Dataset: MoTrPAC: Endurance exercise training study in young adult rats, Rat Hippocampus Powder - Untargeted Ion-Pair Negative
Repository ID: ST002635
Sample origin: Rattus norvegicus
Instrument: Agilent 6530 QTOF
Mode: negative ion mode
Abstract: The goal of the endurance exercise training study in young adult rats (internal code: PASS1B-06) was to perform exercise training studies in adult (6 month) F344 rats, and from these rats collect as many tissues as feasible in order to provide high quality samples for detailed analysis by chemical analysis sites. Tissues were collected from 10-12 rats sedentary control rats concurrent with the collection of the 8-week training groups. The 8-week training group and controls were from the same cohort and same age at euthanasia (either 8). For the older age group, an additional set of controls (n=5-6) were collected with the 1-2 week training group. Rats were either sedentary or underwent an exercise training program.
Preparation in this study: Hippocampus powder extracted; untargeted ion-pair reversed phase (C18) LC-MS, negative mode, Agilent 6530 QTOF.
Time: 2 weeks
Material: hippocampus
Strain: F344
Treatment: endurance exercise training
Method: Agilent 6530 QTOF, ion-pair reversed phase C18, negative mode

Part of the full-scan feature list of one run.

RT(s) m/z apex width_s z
952 701.400 2.1e3 11 1
952 698.424 1.3e3 10 1
952 681.336 1.0e3 12 -
952 851.502 9.5e2 26 -
953 715.416 3.7e3 10 1
953 305.249 1.7e3 5 -
953 806.615 1.3e3 7 -
953 736.055 1.2e3 29 -
954 907.531 2.7e3 15 -
954 712.441 1.4e3 11 1
954 702.402 1.2e3 9 -
954 390.226 1.0e3 11 -
955 283.265 1.6e3 10 -
956 1012.183 2.1e3 5 1
956 647.292 1.3e3 12 -
956 905.525 1.1e3 18 -
957 562.313 4.3e3 7 1
957 990.174 3.8e3 6 1
957 905.197 3.6e3 7 1
957 1075.154 3.6e3 6 1
957 1160.130 2.7e3 6 1
957 552.352 2.5e3 10 -
957 744.288 9.5e2 11 -
958 562.356 2.3e3 8 1
958 644.317 1.8e3 7 -
959 1003.672 3.4e3 5 1
959 1088.650 2.7e3 5 -
959 1173.627 1.8e3 6 1
959 789.445 1.4e3 8 -
959 790.450 1.2e3 6 -
959 596.361 1.0e3 6 -
959 484.277 1.0e3 37 -
959 835.545 9.7e2 5 -
959 834.530 9.6e2 9 -
960 1193.692 3.1e3 6 1
960 752.332 2.0e3 11 -
960 508.338 1.5e3 9 -
960 143.992 1.4e3 14 -
960 1105.739 1.3e3 5 -
960 568.361 1.3e3 12 -
960 1051.517 1.2e3 13 -
960 132.923 1.1e3 8 -
960 928.526 1.1e3 8 -
960 561.358 9.2e2 45 -
961 749.358 1.5e3 9 1
961 837.311 1.4e3 9 -
962 863.574 3.0e3 7 -
962 507.191 2.5e3 6 -
962 697.461 1.4e3 5 -
962 945.577 1.3e3 7 1
962 948.552 1.3e3 6 -
962 583.245 1.1e3 8 -
962 746.383 9.6e2 9 -
962 1033.530 9.5e2 5 -
963 425.188 4.3e3 7 -
963 860.600 3.7e3 5 1
963 501.243 2.7e3 7 1
963 811.679 2.4e3 4 1
963 665.383 2.2e3 11 -
963 586.220 1.7e3 9 -
963 700.434 1.5e3 6 -
963 868.498 1.4e3 8 -
963 590.347 1.4e3 17 -
963 592.170 1.3e3 6 -
963 495.299 1.3e3 26 -
963 923.863 1.2e3 8 -
963 848.541 9.4e2 10 -
964 504.217 3.9e3 7 1
964 420.241 2.1e3 7 -
964 437.145 2.1e3 6 -
964 506.325 1.8e3 9 -
964 672.336 1.6e3 11 -
964 589.194 1.5e3 7 -
964 510.166 1.4e3 7 -
964 927.267 1.2e3 12 -
964 922.284 1.1e3 8 -
964 112.986 1.1e3 16 -
965 586.530 2.0e3 8 -
965 1097.218 1.2e3 14 -
965 148.971 9.4e2 13 -
966 608.393 3.4e3 9 1
966 931.528 1.7e3 43 1
966 545.283 1.3e3 29 -
966 951.277 1.1e3 12 -
967 866.300 1.3e3 8 1
967 1036.252 1.0e3 7 -
967 63.993 9.5e2 8 -
968 696.344 1.7e3 8 -
968 494.329 1.3e3 10 -
968 491.322 1.0e3 22 -
969 644.447 1.3e3 7 -
969 732.453 1.1e3 19 -
970 670.461 3.0e3 6 1
970 451.204 3.0e3 7 1
970 413.267 2.4e3 8 -
970 530.232 2.3e3 9 -
970 527.258 1.8e3 12 1
970 641.473 1.6e3 7 1
970 904.555 1.3e3 54 -
970 950.883 1.2e3 8 -
970 536.181 1.2e3 6 -
970 583.335 1.1e3 16 -
970 854.623 1.0e3 5 -
971 445.255 4.2e3 8 1
971 416.242 3.4e3 6 -
971 635.503 3.4e3 6 1
971 667.489 3.0e3 6 1
971 611.542 2.1e3 6 1
971 463.160 1.8e3 8 -
971 669.459 1.4e3 8 -
971 568.316 1.0e3 11 -
972 907.534 2.8e3 51 -
972 949.534 1.6e3 15 3
972 410.162 1.4e3 54 -
972 612.234 1.2e3 8 -
972 889.725 1.1e3 5 -
972 1124.206 1.1e3 11 -
972 1026.199 1.1e3 6 -
972 932.526 9.7e2 13 -
973 316.921 1.8e3 14 -
973 533.207 1.8e3 8 -
973 905.555 1.2e3 11 -
973 761.417 1.1e3 7 -
973 651.078 9.7e2 6 -
976 634.269 4.2e3 8 1
976 889.202 3.0e3 8 1
976 804.225 2.6e3 7 1
976 1059.161 1.9e3 8 -
976 628.322 9.4e2 7 -
977 719.247 3.3e3 8 1
977 974.179 2.3e3 9 1
977 1038.018 2.3e3 29 -
977 546.316 2.1e3 8 -
977 435.287 1.9e3 6 -
977 793.580 1.6e3 6 -
977 1144.135 1.4e3 9 -
977 882.507 9.4e2 18 -
978 495.301 1.1e3 30 -
978 923.548 9.9e2 18 -
978 1080.951 9.3e2 27 -
979 231.944 1.7e3 24 -
979 913.517 1.3e3 33 -
980 898.508 1.5e3 17 1
980 491.328 1.4e3 10 -
981 444.316 1.5e3 8 -
981 569.356 1.4e3 10 -
982 806.608 1.3e3 8 -
982 566.383 1.1e3 4 -
983 492.321 2.0e3 10 -
983 1049.011 1.6e3 7 2
983 886.562 1.6e3 26 1
983 490.335 1.2e3 7 -
984 1060.502 1.4e3 6 -
984 1102.489 1.1e3 9 -
984 826.013 1.1e3 13 -
984 467.287 1.0e3 15 -
985 443.249 1.2e3 9 -
985 130.945 1.1e3 22 -
985 506.244 9.3e2 6 -
985 781.079 9.2e2 41 -
986 486.876 2.3e3 58 -
986 889.523 2.2e3 21 1
987 932.534 1.3e3 21 -
987 914.579 1.1e3 8 -
987 824.474 1.1e3 11 -
987 568.317 9.7e2 31 -
988 826.489 1.6e3 14 -
988 307.263 1.1e3 9 -
988 843.546 9.3e2 16 -
989 401.899 2.5e3 50 -
989 905.553 1.0e3 29 -
990 1083.025 4.0e3 12 2
990 861.503 3.3e3 7 1
990 1094.018 2.3e3 8 2
990 1084.523 1.6e3 9 2
990 580.341 1.4e3 7 -
990 1117.005 1.3e3 11 -
990 810.493 1.3e3 75 -
990 1077.144 9.8e2 43 -
990 496.311 9.4e2 31 -
990 854.515 9.3e2 32 1
991 269.249 1.2e3 9 -
991 1104.515 1.2e3 8 -
991 351.253 1.1e3 4 -
991 466.330 1.1e3 7 -
991 963.176 9.3e2 30 -
992 1115.502 4.1e3 10 2
992 1157.990 2.3e3 9 2
992 935.556 1.4e3 18 1
992 1136.502 1.2e3 9 2
993 527.309 1.2e3 7 -
993 825.600 1.0e3 10 -
993 1040.215 9.6e2 6 -
994 571.854 4.1e3 55 -
994 826.498 1.6e3 11 1
994 1095.515 9.3e2 10 -
995 852.505 1.4e3 30 -
995 748.485 1.3e3 16 -
995 402.297 1.1e3 29 -
996 459.327 1.4e3 8 -
